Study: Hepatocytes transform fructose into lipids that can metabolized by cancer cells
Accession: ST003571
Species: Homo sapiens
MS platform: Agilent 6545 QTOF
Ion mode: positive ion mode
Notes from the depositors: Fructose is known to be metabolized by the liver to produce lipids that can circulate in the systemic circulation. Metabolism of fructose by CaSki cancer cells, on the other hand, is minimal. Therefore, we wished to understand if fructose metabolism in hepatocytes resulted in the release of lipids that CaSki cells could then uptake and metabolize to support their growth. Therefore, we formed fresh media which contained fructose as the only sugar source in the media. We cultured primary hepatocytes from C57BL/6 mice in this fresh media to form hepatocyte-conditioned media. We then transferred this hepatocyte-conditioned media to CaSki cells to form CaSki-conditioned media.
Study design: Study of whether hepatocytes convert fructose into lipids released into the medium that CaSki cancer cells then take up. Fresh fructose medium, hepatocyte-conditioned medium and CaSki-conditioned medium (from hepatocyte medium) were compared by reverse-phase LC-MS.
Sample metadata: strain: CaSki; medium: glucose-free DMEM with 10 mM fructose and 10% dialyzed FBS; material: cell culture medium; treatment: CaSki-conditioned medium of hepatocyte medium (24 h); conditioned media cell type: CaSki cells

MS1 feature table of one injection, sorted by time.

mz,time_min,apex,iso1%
704.5,13.73,3.1e2,-
484.8,13.76,2.7e2,-
672.4,13.77,3.1e2,-
227.0,13.77,3.0e2,-
352.9,13.79,3.0e2,-
517.4,13.80,3.8e2,-
236.9,13.83,3.9e2,-
412.9,13.88,2.6e2,-
352.4,13.88,5.6e2,-
804.5,13.88,5.1e2,-
434.8,13.88,3.8e2,-
672.4,13.89,3.0e2,-
748.5,13.92,2.9e2,-
572.4,13.93,4.7e2,-
704.5,13.93,3.4e2,-
236.9,13.96,3.0e2,-
214.9,13.98,3.4e2,-
456.8,13.99,3.6e2,-
284.3,14.01,4.6e2,-
352.9,14.08,3.6e2,-
704.5,14.08,3.1e2,-
366.4,14.08,6.0e2,-
892.5,14.11,4.4e2,-
672.4,14.11,3.1e2,-
484.8,14.13,2.7e2,-
842.6,14.17,5.5e2,-
304.3,14.20,4.6e2,-
843.6,14.20,3.2e2,-
515.4,14.22,3.7e2,-
352.9,14.23,3.3e2,-
572.9,14.23,3.3e2,-
936.6,14.25,2.9e2,-
412.4,14.27,2.6e2,-
716.4,14.32,3.5e2,-
236.9,14.36,3.9e2,-
528.4,14.37,4.3e2,-
788.5,14.42,2.8e2,-
456.8,14.45,3.9e2,-
440.4,14.46,3.2e2,-
936.6,14.48,3.1e2,-
